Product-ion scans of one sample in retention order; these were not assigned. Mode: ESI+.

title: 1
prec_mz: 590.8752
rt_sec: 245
mz: [589.321, 283.178, 265.167, 221.141, 199.129, 177.114, 175.098, 166.093, 155.102, 146.097, 144.079, 134.092, 133.088, 131.072, 124.082, 117.093, 111.075, 102.070, 90.065, 89.062, 87.046, 80.057]
y: [5, 3, 3, 11, 3, 49, 6, 9, 11, 6, 16, 5, 100, 4, 13, 3, 3, 13, 4, 61, 8, 6]

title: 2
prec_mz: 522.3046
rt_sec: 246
mz: [233.105, 221.141, 177.114, 155.102, 146.096, 146.055, 145.052, 134.092, 133.088, 131.072, 127.041, 124.083, 113.062, 111.074, 102.070, 101.025, 99.046, 89.062, 87.047, 86.039, 80.057, 73.031]
y: [2, 4, 18, 8, 6, 7, 100, 5, 59, 3, 2, 21, 2, 4, 24, 6, 16, 46, 8, 3, 12, 13]

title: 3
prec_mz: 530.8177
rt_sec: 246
mz: [525.297, 277.132, 233.105, 221.142, 189.078, 177.115, 166.092, 155.102, 146.097, 146.055, 145.052, 144.079, 134.091, 133.088, 124.083, 102.070, 101.026, 99.046, 89.062, 87.047, 80.057, 73.032]
y: [3, 4, 7, 4, 5, 20, 3, 6, 4, 7, 100, 5, 3, 43, 8, 9, 6, 12, 30, 5, 3, 3]

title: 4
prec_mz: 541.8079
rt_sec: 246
mz: [494.276, 277.132, 233.105, 221.142, 196.089, 189.077, 188.105, 177.115, 174.075, 166.093, 155.102, 146.055, 145.051, 144.079, 134.091, 133.088, 124.083, 102.070, 101.025, 99.046, 89.062, 87.046]
y: [5, 4, 7, 8, 5, 5, 3, 27, 4, 8, 4, 6, 100, 16, 3, 50, 6, 4, 5, 8, 33, 4]

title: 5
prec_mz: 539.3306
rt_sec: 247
mz: [525.297, 277.133, 246.098, 233.104, 221.142, 196.089, 189.079, 177.115, 174.075, 166.093, 155.102, 146.055, 145.052, 144.080, 133.088, 124.083, 102.070, 101.026, 99.046, 89.062, 87.046, 80.057]
y: [4, 4, 4, 8, 7, 5, 5, 28, 5, 8, 4, 7, 100, 14, 58, 6, 6, 5, 9, 35, 6, 4]

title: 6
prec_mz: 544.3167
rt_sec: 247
mz: [337.109, 233.104, 221.140, 189.078, 177.115, 166.093, 155.102, 146.096, 146.055, 145.052, 144.079, 134.091, 133.088, 124.083, 111.075, 102.070, 101.026, 99.046, 89.062, 87.046, 80.057, 73.031]
y: [12, 4, 5, 4, 26, 3, 8, 7, 8, 100, 4, 4, 60, 20, 4, 20, 6, 13, 42, 8, 10, 9]

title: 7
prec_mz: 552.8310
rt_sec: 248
mz: [277.133, 233.105, 221.141, 189.079, 177.115, 166.093, 155.102, 146.096, 146.055, 145.052, 144.079, 134.091, 133.088, 131.072, 124.083, 102.070, 101.025, 99.046, 89.062, 87.046, 80.057, 73.031]
y: [4, 7, 7, 5, 22, 4, 6, 5, 6, 100, 6, 3, 49, 3, 9, 8, 5, 10, 30, 5, 3, 3]

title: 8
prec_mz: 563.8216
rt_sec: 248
mz: [516.292, 277.131, 246.098, 233.105, 221.141, 196.089, 189.078, 188.107, 177.115, 174.075, 166.093, 155.102, 146.055, 145.052, 144.079, 133.088, 124.083, 102.070, 101.026, 99.046, 89.062, 87.046]
y: [5, 5, 5, 8, 8, 4, 5, 6, 28, 5, 10, 4, 8, 100, 16, 45, 6, 5, 4, 9, 29, 4]

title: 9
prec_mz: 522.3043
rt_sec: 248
mz: [520.285, 519.281, 428.326, 221.142, 189.079, 177.114, 155.102, 146.098, 146.055, 145.052, 144.080, 137.064, 134.092, 133.088, 124.083, 111.047, 102.070, 99.046, 89.062, 87.047, 80.057, 73.031]
y: [6, 5, 10, 8, 4, 19, 7, 5, 6, 100, 5, 5, 5, 71, 16, 5, 26, 8, 53, 15, 10, 13]

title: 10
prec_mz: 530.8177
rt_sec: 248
mz: [481.265, 478.267, 460.259, 335.239, 255.213, 253.197, 233.105, 221.140, 177.114, 155.101, 146.056, 145.052, 133.088, 126.024, 124.082, 103.042, 102.069, 101.025, 99.048, 89.062, 87.045, 73.031]
y: [7, 17, 8, 6, 5, 5, 9, 6, 21, 8, 7, 100, 51, 9, 10, 6, 12, 6, 11, 39, 6, 6]

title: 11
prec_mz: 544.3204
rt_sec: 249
mz: [338.116, 337.111, 233.106, 233.084, 221.141, 178.118, 177.115, 155.103, 146.097, 146.056, 145.052, 134.093, 133.089, 124.084, 111.076, 102.070, 101.026, 99.047, 89.062, 87.047, 80.058, 73.032]
y: [3, 25, 4, 4, 3, 3, 23, 10, 10, 8, 100, 4, 62, 23, 4, 25, 5, 14, 47, 8, 11, 12]

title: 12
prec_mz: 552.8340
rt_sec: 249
mz: [277.133, 233.106, 221.143, 189.079, 177.115, 166.093, 155.102, 146.097, 146.056, 145.052, 144.081, 134.092, 133.089, 131.072, 124.084, 102.071, 101.026, 99.047, 89.062, 87.046, 80.057, 73.032]
y: [4, 6, 5, 5, 24, 3, 6, 5, 7, 100, 8, 3, 58, 3, 11, 9, 4, 10, 44, 6, 3, 3]

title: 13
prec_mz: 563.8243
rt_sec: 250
mz: [525.297, 337.113, 233.106, 221.142, 196.090, 189.079, 177.115, 166.094, 155.102, 146.098, 146.056, 145.052, 144.080, 133.089, 124.084, 102.070, 101.025, 99.047, 89.062, 87.047, 80.058, 73.032]
y: [3, 4, 5, 6, 3, 4, 24, 5, 8, 8, 5, 100, 8, 61, 15, 16, 4, 12, 36, 6, 9, 6]

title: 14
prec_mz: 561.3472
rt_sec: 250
mz: [525.298, 481.270, 437.243, 337.110, 233.107, 221.143, 177.116, 174.077, 166.093, 155.102, 146.096, 145.052, 144.080, 133.089, 124.084, 102.071, 101.027, 99.047, 89.062, 87.047, 80.057, 73.032]
y: [5, 6, 5, 9, 6, 8, 29, 5, 5, 8, 6, 100, 10, 60, 11, 12, 4, 11, 43, 6, 6, 7]

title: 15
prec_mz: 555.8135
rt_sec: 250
mz: [525.293, 277.133, 233.106, 221.143, 177.116, 155.102, 155.072, 146.098, 146.055, 145.053, 144.080, 134.092, 133.089, 131.073, 124.084, 113.062, 102.071, 99.046, 89.062, 87.047, 80.057, 73.032]
y: [4, 4, 6, 5, 26, 6, 4, 5, 7, 100, 5, 6, 75, 5, 9, 5, 9, 18, 63, 12, 4, 6]

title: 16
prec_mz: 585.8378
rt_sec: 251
mz: [277.133, 268.112, 246.099, 233.106, 221.142, 189.079, 188.107, 177.115, 166.093, 155.102, 146.097, 146.056, 145.052, 144.080, 134.092, 133.089, 124.084, 102.070, 101.026, 99.047, 89.062, 87.047]
y: [5, 4, 3, 8, 9, 6, 6, 32, 12, 5, 5, 7, 100, 15, 4, 56, 8, 7, 4, 9, 33, 5]

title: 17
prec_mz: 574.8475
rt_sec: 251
mz: [569.327, 525.297, 365.143, 277.133, 233.107, 221.143, 189.079, 177.115, 166.093, 155.103, 146.097, 146.056, 145.052, 144.080, 134.092, 133.089, 124.084, 102.071, 101.026, 99.046, 89.062, 87.047]
y: [4, 3, 8, 4, 7, 6, 5, 25, 3, 7, 5, 6, 100, 7, 3, 53, 10, 8, 4, 10, 39, 6]

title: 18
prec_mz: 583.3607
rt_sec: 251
mz: [277.131, 268.111, 246.099, 233.106, 221.142, 189.079, 188.107, 177.116, 174.076, 166.094, 155.102, 146.097, 146.056, 145.052, 144.080, 133.089, 124.084, 102.070, 101.026, 99.047, 89.063, 87.047]
y: [4, 4, 4, 7, 8, 5, 5, 31, 4, 8, 7, 5, 6, 100, 13, 61, 9, 8, 4, 9, 40, 6]

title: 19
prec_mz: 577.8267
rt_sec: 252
mz: [569.323, 525.296, 481.270, 365.143, 233.105, 221.142, 189.080, 177.116, 166.093, 155.102, 146.097, 146.056, 145.052, 144.080, 134.092, 133.088, 124.083, 102.071, 101.025, 99.047, 89.062, 87.047]
y: [4, 4, 4, 8, 7, 5, 6, 27, 5, 4, 5, 7, 100, 9, 4, 53, 10, 11, 4, 10, 35, 7]

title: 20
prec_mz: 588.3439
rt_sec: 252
mz: [233.105, 221.141, 189.079, 177.115, 155.102, 146.096, 146.055, 145.052, 144.080, 134.091, 133.088, 131.072, 124.083, 111.075, 102.070, 101.025, 99.046, 89.062, 87.046, 86.039, 80.057, 73.032]
y: [5, 6, 4, 26, 10, 10, 8, 100, 4, 4, 73, 3, 23, 3, 25, 5, 11, 46, 8, 4, 11, 9]

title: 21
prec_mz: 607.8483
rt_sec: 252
mz: [560.316, 277.130, 246.098, 233.105, 221.141, 189.079, 188.106, 177.115, 166.093, 155.102, 146.096, 146.055, 145.052, 144.079, 134.092, 133.088, 124.083, 102.070, 101.025, 99.046, 89.062, 87.046]
y: [4, 5, 4, 9, 9, 6, 6, 29, 13, 4, 4, 6, 100, 18, 4, 51, 6, 5, 4, 7, 29, 3]

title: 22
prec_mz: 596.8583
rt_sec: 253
mz: [277.133, 233.106, 221.142, 189.078, 178.118, 177.115, 166.093, 155.102, 146.097, 146.055, 145.052, 144.080, 134.091, 133.088, 131.072, 124.083, 102.070, 101.026, 99.046, 89.062, 87.046, 80.057]
y: [5, 9, 8, 6, 3, 27, 5, 7, 5, 6, 100, 7, 4, 59, 4, 8, 9, 4, 9, 33, 5, 3]

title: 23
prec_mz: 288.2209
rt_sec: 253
mz: [288.221, 229.147, 145.126, 144.104, 129.078, 127.115, 86.034, 85.031]
y: [19, 9, 2, 14, 2, 6, 5, 100]

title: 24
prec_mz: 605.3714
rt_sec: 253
mz: [525.295, 277.133, 246.097, 233.105, 224.083, 221.142, 189.079, 188.106, 177.115, 166.092, 162.115, 155.102, 146.097, 146.055, 145.052, 144.079, 133.088, 124.083, 102.070, 99.046, 89.062, 87.046]
y: [4, 6, 4, 9, 4, 9, 5, 6, 31, 10, 4, 6, 4, 6, 100, 14, 59, 8, 7, 7, 34, 4]

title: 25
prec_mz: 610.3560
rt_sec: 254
mz: [233.104, 221.141, 189.078, 177.115, 166.093, 155.101, 146.096, 146.055, 145.051, 144.079, 134.091, 133.088, 131.071, 124.083, 111.075, 102.070, 101.025, 99.046, 89.062, 87.046, 80.057, 73.031]
y: [5, 6, 4, 30, 5, 11, 10, 7, 100, 6, 4, 69, 4, 22, 3, 20, 4, 10, 42, 8, 9, 6]

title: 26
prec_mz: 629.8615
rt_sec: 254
mz: [582.334, 277.132, 246.098, 233.105, 221.141, 210.120, 189.078, 188.106, 177.114, 175.099, 166.093, 155.101, 146.097, 146.055, 145.052, 144.079, 133.088, 124.083, 102.070, 99.046, 89.062, 87.047]
y: [3, 6, 4, 10, 10, 4, 6, 7, 30, 3, 13, 4, 3, 7, 100, 19, 54, 6, 6, 7, 29, 4]

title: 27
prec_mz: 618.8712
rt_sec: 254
mz: [558.026, 540.013, 477.995, 476.000, 393.976, 277.131, 233.105, 221.142, 189.079, 177.115, 166.092, 155.101, 146.096, 146.055, 145.052, 144.079, 133.088, 124.083, 102.070, 99.046, 89.062, 87.047]
y: [9, 29, 10, 6, 5, 5, 9, 8, 6, 28, 6, 8, 6, 7, 100, 8, 58, 10, 8, 8, 32, 5]

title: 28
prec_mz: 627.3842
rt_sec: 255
mz: [624.044, 277.131, 246.096, 233.105, 221.141, 189.078, 188.106, 177.115, 175.099, 166.093, 155.101, 146.096, 146.055, 145.052, 144.079, 134.092, 133.088, 124.083, 102.070, 99.046, 89.062, 87.046]
y: [6, 7, 4, 10, 11, 7, 7, 34, 3, 12, 7, 5, 6, 100, 17, 4, 60, 9, 7, 6, 32, 4]

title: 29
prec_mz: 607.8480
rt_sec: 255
mz: [233.105, 221.141, 189.078, 177.114, 166.093, 155.101, 146.097, 146.054, 145.051, 144.079, 133.088, 131.072, 124.083, 117.093, 111.075, 102.070, 101.025, 99.046, 89.062, 87.047, 80.057, 73.031]
y: [6, 6, 3, 28, 3, 11, 10, 6, 100, 4, 65, 4, 21, 3, 5, 21, 3, 8, 43, 7, 9, 8]

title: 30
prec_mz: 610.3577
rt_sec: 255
mz: [233.104, 221.141, 189.077, 177.115, 168.110, 155.102, 146.096, 146.054, 145.051, 134.091, 133.088, 124.083, 111.075, 102.070, 101.025, 99.046, 90.065, 89.062, 87.046, 86.039, 80.057, 73.032]
y: [5, 4, 4, 30, 3, 11, 11, 8, 100, 5, 82, 24, 5, 27, 4, 10, 3, 55, 12, 3, 14, 11]

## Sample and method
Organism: Homo sapiens
Instrument: maXis
Preparation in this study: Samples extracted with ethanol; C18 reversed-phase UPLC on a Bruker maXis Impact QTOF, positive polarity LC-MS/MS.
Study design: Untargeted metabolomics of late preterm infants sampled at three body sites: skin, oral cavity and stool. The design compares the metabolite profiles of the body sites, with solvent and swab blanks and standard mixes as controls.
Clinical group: healthy late preterm infant
Material: feces
Method: C18 RP-UPLC maXis Impact positive mode
Repository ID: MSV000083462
